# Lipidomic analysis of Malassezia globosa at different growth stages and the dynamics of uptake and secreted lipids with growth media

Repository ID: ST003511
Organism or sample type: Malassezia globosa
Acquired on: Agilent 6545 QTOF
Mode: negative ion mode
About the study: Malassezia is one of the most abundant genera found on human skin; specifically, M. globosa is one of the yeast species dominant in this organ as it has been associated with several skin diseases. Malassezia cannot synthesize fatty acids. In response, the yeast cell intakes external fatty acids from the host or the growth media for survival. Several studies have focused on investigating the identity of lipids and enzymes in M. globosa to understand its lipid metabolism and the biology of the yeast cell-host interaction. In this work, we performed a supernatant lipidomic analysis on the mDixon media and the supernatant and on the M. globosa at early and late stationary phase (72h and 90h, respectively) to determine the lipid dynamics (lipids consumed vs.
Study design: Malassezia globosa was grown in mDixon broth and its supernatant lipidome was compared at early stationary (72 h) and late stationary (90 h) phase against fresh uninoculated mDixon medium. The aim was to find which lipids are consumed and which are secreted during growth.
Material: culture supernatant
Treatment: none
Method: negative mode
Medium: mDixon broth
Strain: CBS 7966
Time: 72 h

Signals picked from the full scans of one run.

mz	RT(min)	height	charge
156.014	6.55	1.3e3	-
176.020	6.55	1.1e3	-
160.009	6.56	1.0e3	-
231.012	6.57	1.0e3	-
232.013	6.60	1.2e3	-
368.319	6.61	1.4e3	-
218.929	6.61	1.3e3	-
233.028	6.61	1.0e3	-
103.001	6.62	1.2e3	-
220.028	6.65	1.2e3	-
483.259	6.65	9.8e2	-
105.018	6.66	1.6e3	-
467.248	6.67	9.5e2	-
219.029	6.68	1.6e3	-
132.014	6.69	1.5e3	-
104.997	6.71	1.6e3	-
488.314	6.74	1.1e3	1
190.019	6.75	1.4e3	-
728.548	6.78	1.3e3	1
247.025	6.79	1.4e3	-
182.989	6.79	2.0e3	-
129.021	6.79	1.4e3	-
248.025	6.83	1.9e3	-
234.026	6.84	1.4e3	-
104.021	6.85	9.3e2	-
394.333	6.86	1.8e3	-
112.007	6.86	1.5e3	-
201.023	6.87	2.0e3	-
514.325	6.87	1.3e3	-
128.998	6.87	9.7e2	-
781.564	6.89	1.9e3	1
263.037	6.90	9.8e2	-
175.021	6.92	1.5e3	-
531.316	6.92	1.3e3	-
235.023	6.93	1.1e3	-
245.028	6.96	1.2e3	-
146.012	6.99	1.3e3	-
230.015	7.00	9.3e2	-
149.005	7.01	1.8e3	-
182.988	7.01	1.7e3	-
161.004	7.02	1.2e3	-
305.249	7.05	2.0e3	1
128.998	7.05	1.1e3	-
148.008	7.05	1.1e3	-
969.009	7.05	1.0e3	-
218.032	7.06	1.7e3	-
232.013	7.06	1.8e3	-
147.009	7.07	2.1e3	-
247.024	7.09	1.7e3	-
249.021	7.11	2.3e3	-
128.001	7.11	9.6e2	-
486.313	7.12	2.4e3	-
245.029	7.12	1.1e3	-
515.323	7.13	1.6e3	-
207.010	7.14	1.1e3	-
724.518	7.14	1.1e3	-
275.019	7.14	9.5e2	-
233.009	7.15	2.2e3	-
176.021	7.15	1.5e3	-
471.382	7.16	1.0e3	-
187.004	7.18	2.1e3	-
231.013	7.18	1.1e3	-
189.022	7.18	1.0e3	-
246.027	7.18	1.3e3	-
177.002	7.18	1.1e3	-
246.065	7.20	1.0e3	-
563.398	7.22	1.0e3	-
148.008	7.22	1.0e3	-
186.007	7.22	1.6e3	-
262.039	7.22	1.0e3	-
191.016	7.23	1.5e3	-
146.012	7.24	1.5e3	-
206.015	7.27	1.2e3	-
488.313	7.27	1.4e3	-
239.060	7.31	2.3e3	-
116.025	7.31	1.2e3	-
674.502	7.31	1.9e3	1
430.334	7.31	1.2e3	-
459.292	7.31	1.0e3	-
473.284	7.31	9.7e2	-
746.616	7.32	1.5e3	-
239.096	7.32	1.4e3	-
368.319	7.32	1.3e3	-
429.267	7.32	9.6e2	-
301.240	7.32	1.9e3	1
381.233	7.32	1.8e3	-
451.294	7.32	1.7e3	-
139.007	7.32	1.4e3	-
443.248	7.32	1.4e3	-
397.228	7.32	1.0e3	-
133.011	7.33	2.5e3	-
297.154	7.33	2.3e3	1
373.242	7.33	2.0e3	-
395.264	7.33	2.0e3	-
583.479	7.33	2.0e3	1
413.257	7.33	1.9e3	-
459.259	7.33	1.8e3	1
424.299	7.33	1.5e3	-
313.218	7.33	1.3e3	-
639.503	7.33	1.2e3	-
303.201	7.33	1.1e3	-
321.212	7.33	1.1e3	-
668.498	7.33	9.4e2	-
697.546	7.33	9.4e2	-
386.242	7.33	2.1e3	-
458.261	7.33	1.9e3	-
596.478	7.33	1.6e3	-
165.041	7.33	1.5e3	-
624.489	7.33	1.4e3	-
481.334	7.33	1.3e3	-
431.246	7.33	1.1e3	-
457.264	7.33	1.1e3	-
313.079	7.34	2.2e3	-
323.222	7.34	2.2e3	-
457.298	7.34	1.9e3	-
355.160	7.34	1.7e3	-
489.279	7.34	1.7e3	1
309.175	7.34	1.6e3	-
442.250	7.34	1.5e3	-
389.253	7.34	1.4e3	-
256.267	7.34	1.2e3	-
452.295	7.34	9.7e2	-
641.481	7.34	9.7e2	-
388.255	7.34	9.3e2	-
256.254	7.35	2.5e3	-
451.327	7.35	2.1e3	1
301.219	7.35	1.2e3	-
410.329	7.35	1.2e3	-
223.029	7.35	2.2e3	-
281.250	7.35	2.2e3	-
109.041	7.35	1.9e3	-
299.027	7.36	1.3e3	-
415.323	7.37	1.1e3	-
119.025	7.38	1.0e3	-
249.022	7.39	1.5e3	-
103.002	7.40	1.6e3	-
129.021	7.40	1.5e3	-
982.991	7.41	2.0e3	1
107.025	7.42	1.3e3	-
232.013	7.43	1.4e3	-
488.312	7.44	1.7e3	-
172.831	7.45	2.1e3	-
246.026	7.45	1.3e3	-
248.025	7.47	1.7e3	-
177.002	7.47	1.1e3	-
123.902	7.47	1.9e3	-
700.518	7.47	1.5e3	1
186.007	7.47	1.3e3	-
171.832	7.47	1.2e3	-
174.007	7.48	2.4e3	-
233.009	7.48	1.7e3	-
174.024	7.48	1.7e3	-
104.996	7.48	1.5e3	-
339.328	7.48	9.2e2	-
206.014	7.48	1.2e3	-
207.010	7.48	1.0e3	-
187.003	7.49	1.8e3	-
191.016	7.49	1.5e3	-
132.923	7.49	1.3e3	-
129.002	7.49	1.0e3	-
220.029	7.50	1.0e3	-
104.021	7.51	1.2e3	-
327.291	7.51	1.6e3	-
457.262	7.52	1.3e3	-
469.262	7.52	1.1e3	-
485.274	7.53	1.8e3	-
314.080	7.53	1.8e3	-
451.294	7.53	1.6e3	-
413.255	7.53	1.2e3	-
451.326	7.54	2.5e3	1
437.312	7.54	2.1e3	-
105.017	7.54	2.0e3	-
327.255	7.54	1.3e3	-
410.329	7.54	1.2e3	-
409.281	7.54	1.1e3	-
297.049	7.54	1.0e3	-
349.238	7.54	9.7e2	-
563.507	7.55	2.5e3	1
745.612	7.55	2.4e3	1
484.276	7.55	1.9e3	-
457.301	7.55	1.4e3	-
415.323	7.55	1.1e3	-
299.027	7.55	9.9e2	-
416.326	7.55	1.4e3	-
635.151	7.55	1.1e3	1
423.296	7.55	1.0e3	-
282.284	7.55	9.7e2	-
489.279	7.55	9.2e2	-
440.269	7.56	2.4e3	-
109.041	7.56	1.6e3	-
265.148	7.56	1.1e3	-
468.265	7.57	1.0e3	-
750.533	7.57	1.1e3	-
443.265	7.57	1.0e3	-
104.001	7.58	9.8e2	-
414.257	7.58	9.4e2	-
700.516	7.59	1.3e3	1
103.002	7.62	2.0e3	-
128.002	7.62	1.0e3	-
207.010	7.63	9.4e2	-
219.029	7.63	2.0e3	-
174.025	7.64	1.7e3	-
247.025	7.64	1.5e3	-
234.025	7.65	1.3e3	-
129.021	7.66	1.6e3	-
136.862	7.66	1.5e3	-
172.831	7.66	1.9e3	-
190.019	7.67	1.3e3	-
174.828	7.69	1.1e3	-
115.921	7.70	1.5e3	-
245.029	7.70	9.7e2	-
147.009	7.71	1.8e3	-
104.997	7.71	1.5e3	-
104.001	7.71	9.9e2	-
282.252	7.72	1.2e3	-
489.317	7.72	9.6e2	-
125.900	7.73	1.4e3	-
160.009	7.73	9.2e2	-
235.023	7.74	1.7e3	-
396.350	7.74	1.0e3	-
233.029	7.74	9.5e2	-
192.015	7.76	9.5e2	-
249.021	7.77	1.8e3	-
177.001	7.77	9.9e2	-
161.004	7.77	9.5e2	-
218.032	7.78	1.6e3	-
143.901	7.79	1.2e3	-
725.644	7.81	1.6e3	-
262.038	7.81	9.3e2	-
191.016	7.82	1.5e3	-
747.618	7.82	1.1e3	-
457.300	7.83	1.3e3	-
128.998	7.83	1.0e3	-
221.025	7.83	1.0e3	-
207.011	7.84	1.4e3	-
168.836	7.86	1.8e3	-
246.065	7.87	9.9e2	-
245.029	7.92	1.1e3	-
176.020	7.92	1.0e3	-
605.407	7.93	1.3e3	-
132.924	7.96	1.2e3	-
235.025	7.97	1.3e3	-
231.013	7.97	1.2e3	-
762.603	7.98	1.2e3	-
269.251	7.99	1.3e3	-
765.569	8.03	1.7e3	-
146.012	8.05	1.6e3	-
219.028	8.05	1.4e3	-
221.025	8.05	1.1e3	-
220.027	8.06	9.7e2	-
107.025	8.07	1.2e3	-
128.999	8.07	1.1e3	-
160.009	8.09	9.2e2	-
187.004	8.10	2.3e3	-
246.027	8.11	1.7e3	-
201.023	8.11	2.2e3	-
149.004	8.11	1.3e3	-
112.006	8.12	1.3e3	-
709.154	8.12	1.3e3	-
708.522	8.12	1.2e3	1
173.027	8.12	9.2e2	-
173.010	8.13	1.0e3	-
489.314	8.15	1.1e3	-
234.027	8.17	1.1e3	-
161.004	8.18	1.4e3	-
132.013	8.19	1.8e3	-
530.320	8.21	1.1e3	-
158.026	8.24	1.0e3	-
265.148	8.24	9.2e2	-
217.035	8.25	9.8e2	-
193.012	8.25	9.5e2	-
232.013	8.27	1.7e3	-
281.249	8.28	1.0e3	-
339.329	8.28	1.3e3	-
177.017	8.29	1.3e3	-
746.541	8.29	1.2e3	1
231.012	8.29	1.1e3	-
218.929	8.30	1.8e3	-
770.521	8.30	1.6e3	1
206.014	8.31	1.2e3	-
182.989	8.32	2.0e3	-
686.538	8.32	1.1e3	-
233.029	8.33	1.2e3	-
177.017	8.34	1.2e3	-
156.014	8.35	1.2e3	-
174.024	8.37	1.5e3	-
207.010	8.37	1.1e3	-
190.019	8.37	1.6e3	-
247.025	8.38	1.5e3	-
128.998	8.40	9.2e2	-
293.179	8.43	1.6e3	-
658.508	8.43	1.2e3	-
248.025	8.46	2.0e3	-
186.007	8.47	2.0e3	-
796.536	8.47	1.6e3	1
132.923	8.47	1.0e3	-
203.000	8.47	1.3e3	-
233.009	8.49	2.2e3	-
231.013	8.49	1.0e3	-
148.008	8.50	1.1e3	-
219.011	8.52	9.5e2	-
219.029	8.53	1.3e3	-
116.025	8.55	1.5e3	-
230.015	8.55	1.2e3	-
218.032	8.57	1.8e3	-
684.522	8.57	1.1e3	1
172.831	8.59	2.1e3	-
245.030	8.61	1.1e3	-
955.971	8.63	1.8e3	-
177.002	8.64	1.2e3	-
281.250	8.64	1.0e3	-
112.006	8.66	9.7e2	-
239.060	8.67	1.9e3	-
486.292	8.67	1.9e3	-
132.015	8.67	1.9e3	-
470.280	8.67	1.2e3	-
139.007	8.67	1.2e3	-
223.029	8.68	1.7e3	-
479.359	8.68	1.4e3	-
460.333	8.68	9.8e2	-
442.285	8.68	2.1e3	-
459.328	8.68	1.9e3	-
659.511	8.68	1.3e3	-
105.017	8.69	2.1e3	-
313.079	8.69	1.5e3	-
417.323	8.69	2.0e3	1
293.179	8.69	1.8e3	-
471.277	8.69	1.7e3	1
459.278	8.69	1.6e3	-
746.615	8.69	1.4e3	-
458.281	8.69	1.1e3	-
190.019	8.70	1.5e3	-
119.025	8.70	9.7e2	-
129.021	8.71	1.5e3	-
103.001	8.74	2.0e3	-
174.024	8.74	1.8e3	-
104.997	8.75	1.3e3	-
170.833	8.77	2.2e3	-
156.014	8.77	1.5e3	-
175.021	8.78	1.6e3	-
221.025	8.78	1.1e3	-
174.828	8.78	1.1e3	-
186.007	8.78	1.8e3	-
247.024	8.79	1.3e3	-
128.002	8.79	9.2e2	-
187.003	8.80	2.2e3	-
128.999	8.80	1.0e3	-
149.005	8.80	9.3e2	-
734.538	8.80	1.3e3	1
191.016	8.81	1.4e3	-
136.862	8.81	1.4e3	-
232.013	8.81	1.8e3	-
686.535	8.82	1.0e3	-
247.061	8.83	9.7e2	-
489.318	8.84	1.2e3	-
645.512	8.85	2.1e3	-
309.281	8.85	1.6e3	1
418.325	8.85	1.0e3	-
451.293	8.85	1.4e3	-
459.327	8.85	1.3e3	-
313.079	8.86	1.8e3	-
293.179	8.86	1.8e3	-
415.324	8.86	1.2e3	-
255.234	8.86	1.3e3	-
451.296	8.86	1.3e3	-
109.041	8.86	1.3e3	-
339.201	8.87	2.0e3	-
223.028	8.88	1.8e3	-
239.060	8.88	1.7e3	-
139.007	8.88	1.3e3	-
465.342	8.88	9.4e2	-
132.923	8.90	1.2e3	-
246.066	8.90	1.2e3	-
416.325	8.90	1.0e3	-
461.311	8.91	1.2e3	-
233.030	8.93	1.2e3	-
247.025	8.94	1.6e3	-
128.998	8.94	1.3e3	-
558.333	8.94	1.1e3	-
219.028	8.94	1.3e3	-
149.004	8.96	1.4e3	-
104.022	8.96	9.8e2	-
230.014	8.96	9.5e2	-
248.025	8.97	2.3e3	-
129.021	8.98	1.8e3	-
671.527	8.99	2.2e3	1
471.382	8.99	9.4e2	-
235.023	9.00	1.0e3	-
170.833	9.01	2.4e3	-
175.020	9.01	1.1e3	-
485.316	9.01	9.7e2	-
262.039	9.03	9.5e2	-
206.015	9.03	9.5e2	-
247.025	9.04	1.7e3	-
176.020	9.04	1.2e3	-
245.028	9.05	1.0e3	-
525.454	9.07	1.1e3	-
161.004	9.08	1.2e3	-
174.828	9.08	9.9e2	-
218.015	9.10	9.3e2	-
